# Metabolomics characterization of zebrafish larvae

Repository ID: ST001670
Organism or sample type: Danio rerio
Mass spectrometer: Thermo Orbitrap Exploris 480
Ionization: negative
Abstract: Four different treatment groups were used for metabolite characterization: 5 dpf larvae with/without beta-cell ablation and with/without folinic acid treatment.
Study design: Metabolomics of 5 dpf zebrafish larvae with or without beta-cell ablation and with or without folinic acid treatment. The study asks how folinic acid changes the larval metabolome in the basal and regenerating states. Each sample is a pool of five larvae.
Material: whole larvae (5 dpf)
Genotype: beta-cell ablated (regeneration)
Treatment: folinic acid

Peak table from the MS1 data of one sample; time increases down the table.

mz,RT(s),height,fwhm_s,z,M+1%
193.051,167,3.2e5,3,-,-
224.060,167,3.1e5,3,-,-
294.062,167,2.9e5,4,-,-
475.066,167,2.5e5,4,-,-
300.156,167,2.3e5,5,-,-
192.034,167,2.0e5,3,-,-
241.108,167,2.0e5,6,-,-
250.075,167,1.9e5,5,-,-
329.270,167,1.5e5,12,-,-
364.123,167,1.5e5,3,-,-
170.082,167,1.3e5,4,-,-
537.213,167,1.3e5,7,-,-
310.283,167,1.3e5,14,-,-
550.279,167,1.3e5,5,-,-
773.534,167,1.1e5,14,-,-
271.155,167,1.1e5,7,-,-
286.969,167,1.0e5,5,-,-
273.134,167,1.0e5,13,-,-
287.150,167,1.0e5,8,-,-
531.227,167,7.5e4,4,-,-
143.483,167,7.2e4,5,-,-
389.218,167,6.8e4,9,-,-
419.228,167,6.8e4,3,-,-
304.660,167,6.4e4,3,-,-
265.978,168,2.8e5,5,-,-
245.096,168,1.0e5,3,-,-
269.746,168,7.8e4,14,-,-
220.055,168,7.1e4,3,-,-
339.145,168,6.6e4,3,-,-
88.004,169,4.1e5,58,-,-
222.029,169,3.2e5,4,-,-
267.976,169,3.0e5,5,-,-
246.073,169,2.8e5,5,-,-
112.015,169,1.5e5,7,-,-
224.026,169,1.2e5,3,-,-
143.071,169,9.9e4,5,-,-
248.060,169,8.6e4,7,-,-
472.115,169,8.2e4,3,-,-
188.531,169,6.0e5,3,2,16
517.211,169,5.6e5,4,1,32
264.091,169,4.8e5,5,-,-
251.059,169,3.6e5,7,-,-
265.075,169,3.0e5,7,-,-
399.145,169,2.8e5,4,1,22
241.073,169,1.8e5,4,-,-
168.042,169,1.6e5,4,-,-
145.087,169,1.2e5,12,-,-
257.102,169,1.0e5,4,-,-
378.069,169,1.0e5,3,-,-
236.093,169,9.6e4,3,-,-
146.908,169,9.2e4,6,-,-
226.145,169,7.9e4,5,-,-
200.056,169,7.8e4,3,-,-
352.043,169,7.8e4,3,-,-
291.145,169,6.8e4,7,-,-
143.035,169,6.1e4,3,-,-
477.249,169,5.9e4,3,-,-
255.078,170,6.0e5,3,1,17
309.280,170,5.8e5,14,-,-
185.082,170,5.7e5,5,1,11
193.035,170,4.6e5,5,-,-
238.076,170,4.4e5,3,-,-
217.108,170,2.8e5,5,-,-
319.140,170,2.5e5,4,-,-
297.088,170,1.8e5,3,-,-
413.182,170,1.8e5,3,-,-
343.149,170,1.7e5,3,-,-
312.629,170,1.6e5,3,-,-
214.833,170,1.5e5,6,-,-
233.030,170,1.4e5,6,-,-
204.104,170,1.4e5,7,-,-
297.058,170,1.4e5,3,-,-
444.123,170,1.3e5,4,-,-
172.007,170,1.2e5,6,-,-
447.260,170,1.1e5,5,-,-
212.835,170,1.1e5,9,-,-
257.139,170,1.1e5,6,-,-
286.204,170,1.0e5,4,-,-
280.119,170,8.6e4,3,-,-
318.065,170,8.4e4,3,-,-
237.088,170,7.3e4,5,-,-
425.338,170,7.3e4,3,-,-
313.158,170,7.2e4,3,-,-
415.139,170,7.0e4,4,-,-
132.929,170,6.7e4,19,-,-
390.138,170,6.2e4,3,-,-
286.003,171,3.0e5,4,-,-
271.039,171,1.8e5,4,-,-
228.084,171,1.7e5,4,-,-
578.134,171,1.3e5,3,-,-
187.098,171,1.1e5,13,-,-
191.020,171,1.1e5,4,-,-
201.113,171,9.1e4,12,-,-
322.123,171,9.1e4,3,-,-
296.096,171,9.1e4,3,-,-
342.141,171,8.1e4,3,-,-
300.629,171,7.2e4,3,-,-
405.213,171,6.8e4,5,-,-
201.077,171,6.2e4,25,-,-
441.156,171,6.1e4,4,-,-
359.092,171,7.1e5,4,1,19
503.196,171,5.9e5,4,1,22
97.030,171,4.6e5,5,-,-
529.786,171,3.1e5,4,-,-
282.081,171,2.1e5,3,-,-
157.051,171,1.7e5,7,-,-
529.285,171,1.5e5,3,-,-
245.103,171,1.2e5,5,-,-
897.549,171,1.0e5,14,-,-
215.129,171,7.9e4,10,-,-
375.202,171,6.2e4,9,-,-
530.288,172,5.5e5,4,-,-
282.946,172,5.2e5,5,-,-
267.056,172,4.7e5,4,-,-
113.024,172,3.5e5,53,-,-
760.513,172,3.2e5,18,-,-
358.670,172,2.7e5,3,2,51
301.636,172,2.0e5,4,-,-
202.108,172,1.9e5,4,-,-
319.176,172,1.8e5,3,-,-
192.067,172,1.3e5,5,-,-
230.013,172,1.2e5,5,-,-
220.065,172,1.1e5,5,-,-
417.213,172,1.1e5,5,-,-
357.662,172,9.0e4,3,-,-
215.093,172,8.9e4,18,-,-
595.385,172,7.9e4,5,-,-
589.338,172,7.8e4,3,-,-
514.284,173,5.5e5,4,1,29
85.030,173,5.4e5,6,-,-
284.944,173,5.2e5,5,-,-
308.117,173,4.4e5,3,-,-
188.083,173,4.0e5,3,-,-
276.074,173,3.8e5,4,-,-
211.098,173,2.9e5,5,-,-
206.082,173,2.6e5,4,-,-
163.025,173,2.5e5,3,-,-
160.025,173,2.4e5,3,-,-
103.004,173,2.2e5,8,-,-
75.009,173,2.1e5,12,-,-
171.066,173,1.7e5,6,-,-
375.143,173,1.6e5,3,-,-
554.289,173,1.5e5,3,-,-
307.031,173,1.4e5,4,-,-
441.213,173,1.3e5,3,-,-
177.063,173,8.4e4,3,-,-
252.092,173,8.3e4,3,-,-
810.527,173,8.0e4,21,-,-
543.245,173,7.1e4,3,-,-
344.157,173,6.8e4,5,-,-
535.197,173,6.7e4,7,-,-
239.093,173,6.6e4,8,-,-
137.024,173,6.4e4,15,-,-
593.369,173,6.3e4,7,-,-
855.502,173,6.1e4,7,-,-
561.331,173,7.0e5,4,1,31
537.331,173,5.7e5,3,1,21
266.103,173,5.1e5,3,-,-
599.320,173,4.5e5,4,-,-
643.289,173,4.2e5,4,1,41
586.314,173,4.0e5,3,1,43
600.329,173,3.7e5,3,1,39
563.347,173,3.3e5,3,-,-
493.245,173,3.3e5,4,1,30
571.289,173,2.9e5,3,1,32
489.180,173,2.9e5,3,1,27
459.141,173,2.8e5,3,-,-
564.329,173,2.7e5,4,1,36
540.331,173,2.6e5,4,1,32
327.233,173,2.6e5,4,1,23
597.304,173,2.5e5,4,1,26
522.284,173,2.4e5,4,-,-
632.347,173,2.3e5,4,1,44
595.289,173,2.3e5,3,-,-
475.164,173,2.2e5,4,-,-
487.082,173,2.1e5,3,-,-
578.346,173,2.0e5,3,1,31
607.349,173,1.9e5,3,1,54
881.518,173,1.8e5,3,-,-
352.155,173,1.7e5,5,2,41
446.139,173,1.7e5,3,-,-
535.316,173,1.7e5,3,-,-
554.346,173,1.6e5,3,-,-
283.636,173,1.6e5,3,-,-
261.134,173,1.6e5,7,-,-
177.040,173,1.6e5,3,-,-
276.628,173,1.5e5,3,-,-
277.122,173,1.2e5,3,-,-
345.166,173,1.2e5,3,-,-
403.197,173,1.2e5,3,-,-
526.257,173,1.2e5,3,-,-
306.056,173,1.2e5,3,-,-
566.347,173,1.1e5,4,-,-
806.498,173,1.1e5,4,-,-
509.300,173,1.0e5,3,-,-
180.034,173,1.0e5,3,-,-
333.174,173,1.0e5,3,-,-
403.140,173,1.0e5,4,-,-
443.092,173,9.5e4,3,-,-
500.278,173,9.2e4,3,-,-
